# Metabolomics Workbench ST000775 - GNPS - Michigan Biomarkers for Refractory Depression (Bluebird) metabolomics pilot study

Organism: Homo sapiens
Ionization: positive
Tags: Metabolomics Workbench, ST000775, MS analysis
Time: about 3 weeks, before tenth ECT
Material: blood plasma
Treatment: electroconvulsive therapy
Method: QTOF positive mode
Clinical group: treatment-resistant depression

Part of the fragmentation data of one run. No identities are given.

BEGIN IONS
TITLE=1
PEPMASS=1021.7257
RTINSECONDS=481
184.0724 124
724.0784 40
827.6880 999
1021.7280 145
END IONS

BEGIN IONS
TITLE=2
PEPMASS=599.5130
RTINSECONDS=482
59.0621 288
133.0887 19
217.0151 12
231.0995 61
314.2690 41
314.2852 23
316.2860 14
326.2747 15
381.3552 12
564.4582 14
564.4995 120
581.5096 20
581.5505 20
582.4680 33
599.5136 999
END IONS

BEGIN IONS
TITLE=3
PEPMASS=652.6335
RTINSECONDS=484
59.0632 161
236.2349 12
337.2755 22
339.2844 15
339.3031 11
355.2857 61
355.3133 17
355.3294 10
379.2851 47
381.2964 9
491.4099 17
575.5081 19
576.5696 45
576.6042 13
617.5291 9
617.5680 19
634.6160 57
652.6295 999
END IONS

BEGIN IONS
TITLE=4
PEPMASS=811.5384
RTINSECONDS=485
184.0732 399
217.0171 390
262.2529 134
263.2559 56
613.6160 100
617.5074 999
630.6129 66
631.6154 383
752.5804 83
793.6707 916
END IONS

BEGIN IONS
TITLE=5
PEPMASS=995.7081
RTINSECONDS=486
184.0723 145
801.6807 999
995.7076 274
END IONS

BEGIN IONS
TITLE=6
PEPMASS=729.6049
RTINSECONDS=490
59.0624 619
184.0747 665
337.2732 129
429.3777 261
456.3264 210
483.3620 154
523.0952 128
524.4913 193
566.5328 133
566.5577 167
644.5211 427
644.5476 688
671.4797 569
671.5005 999
694.4614 111
694.5923 185
712.4817 200
712.5681 262
END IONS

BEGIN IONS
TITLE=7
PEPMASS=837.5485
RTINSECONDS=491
217.0176 154
643.5235 828
654.6105 468
778.6044 999
END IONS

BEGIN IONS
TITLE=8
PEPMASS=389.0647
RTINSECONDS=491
116.9685 298
134.9786 50
195.0368 999
371.0580 201
389.0690 60
END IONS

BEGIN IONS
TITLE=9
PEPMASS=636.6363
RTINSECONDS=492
59.0630 185
264.2708 104
282.2767 21
337.2756 95
339.2913 138
430.3740 25
578.5878 35
601.5196 226
618.6169 389
619.5205 40
636.6408 999
END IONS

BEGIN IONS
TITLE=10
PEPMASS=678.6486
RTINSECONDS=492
59.0624 123
262.2528 10
379.2891 54
381.2979 53
383.3194 18
573.4756 18
578.5908 7
579.5961 48
580.5228 21
580.5505 13
600.9844 6
601.5204 44
602.5959 20
618.1976 6
661.5284 26
668.5912 19
676.4943 11
678.6423 999
END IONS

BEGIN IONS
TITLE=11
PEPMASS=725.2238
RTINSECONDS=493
59.0622 111
195.0506 42
324.9026 47
427.0114 503
445.0273 83
542.4808 92
542.5113 49
603.0278 232
603.0508 61
621.0416 999
621.1066 49
643.5188 60
643.5436 108
664.9843 85
666.4993 47
725.2328 528
END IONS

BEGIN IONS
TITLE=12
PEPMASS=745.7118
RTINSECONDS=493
184.0738 137
262.2550 89
264.2679 125
604.5292 66
610.5881 67
628.5992 999
646.6127 307
685.5302 55
745.7167 219
END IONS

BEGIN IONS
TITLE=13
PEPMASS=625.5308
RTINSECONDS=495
59.0632 202
116.9702 10
147.0665 11
195.0339 45
207.0419 13
221.0830 31
222.0868 97
237.0820 124
281.0515 23
296.0967 64
370.1229 36
371.0569 27
543.3099 49
543.3417 22
590.5176 62
607.6183 34
625.5238 999
END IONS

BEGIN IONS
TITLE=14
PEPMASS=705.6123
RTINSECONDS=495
59.0637 999
184.0736 386
185.0815 90
195.0328 115
687.6017 173
END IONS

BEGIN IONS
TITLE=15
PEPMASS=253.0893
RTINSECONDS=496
59.0629 410
116.9684 716
134.9791 56
195.0365 999
253.0897 111
END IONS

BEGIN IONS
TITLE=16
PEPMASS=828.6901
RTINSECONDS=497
184.0734 187
264.2685 51
618.6149 29
630.6148 129
632.6342 18
648.6225 174
810.6813 378
816.7055 30
817.7025 24
818.7105 17
828.6912 999
END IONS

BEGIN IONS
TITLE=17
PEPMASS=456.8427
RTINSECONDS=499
162.9485 127
222.0191 67
232.9806 60
264.2699 59
293.0193 96
314.9889 116
315.0033 84
396.9846 510
406.3365 56
418.3229 248
419.2106 46
425.9796 92
426.8293 52
427.3271 999
427.8260 154
END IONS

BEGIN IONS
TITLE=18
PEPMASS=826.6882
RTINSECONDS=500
184.0727 312
654.6148 128
778.6072 319
815.6996 999
816.6981 92
END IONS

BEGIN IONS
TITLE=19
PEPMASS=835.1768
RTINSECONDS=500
184.0732 15
361.2734 56
362.2765 24
474.3705 46
475.3792 21
614.6169 40
615.6261 32
632.6271 38
633.6414 22
652.6025 10
693.6127 16
694.6157 35
776.5834 21
778.5993 11
794.5706 17
805.6373 63
832.4909 17
835.1744 999
END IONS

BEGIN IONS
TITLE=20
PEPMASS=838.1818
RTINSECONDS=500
654.6141 680
655.6172 359
778.6084 999
779.6088 841
838.1810 120
END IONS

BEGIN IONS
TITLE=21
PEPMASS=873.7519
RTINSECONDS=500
184.0738 160
815.6993 999
873.7508 152
END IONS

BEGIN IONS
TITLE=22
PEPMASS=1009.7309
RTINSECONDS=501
184.0736 120
815.6989 999
1009.7265 248
END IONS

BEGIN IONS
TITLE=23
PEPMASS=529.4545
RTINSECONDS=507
57.0724 48
146.8697 51
147.0446 309
165.0567 534
195.0397 243
203.1058 301
217.0205 116
221.1167 999
259.1677 526
259.1848 123
277.1805 170
335.1272 240
335.2180 229
411.0300 106
469.0641 45
469.0885 91
473.3777 46
473.4098 377
END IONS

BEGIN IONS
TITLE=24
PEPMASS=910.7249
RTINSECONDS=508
184.0723 85
492.3749 123
852.6822 999
END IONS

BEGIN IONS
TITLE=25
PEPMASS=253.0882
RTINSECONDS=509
59.0634 452
116.9687 801
134.9784 72
195.0364 999
253.0879 120
END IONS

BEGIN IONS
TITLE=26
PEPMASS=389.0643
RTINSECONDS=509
116.9684 282
134.9791 43
195.0364 999
371.0535 213
389.0631 61
END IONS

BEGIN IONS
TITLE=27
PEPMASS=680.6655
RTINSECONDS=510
59.0630 238
264.2704 21
381.2993 22
383.3209 11
439.2029 10
495.2700 27
551.3284 27
604.5994 64
607.3890 35
622.6109 15
662.6385 12
663.4518 116
670.6186 14
680.6639 999
END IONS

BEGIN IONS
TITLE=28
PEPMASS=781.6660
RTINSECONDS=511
282.2773 60
321.2164 41
405.3226 51
598.4865 75
661.5100 58
721.5833 999
722.4757 82
722.5080 58
722.5726 42
764.5229 47
781.6591 919
END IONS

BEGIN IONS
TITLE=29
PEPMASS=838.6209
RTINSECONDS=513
217.0188 78
644.5958 999
655.6176 145
779.6126 301
820.6915 43
END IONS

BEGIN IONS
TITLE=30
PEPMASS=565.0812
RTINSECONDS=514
195.0357 286
310.9976 59
329.0063 126
353.0448 40
371.0550 999
565.0862 90
END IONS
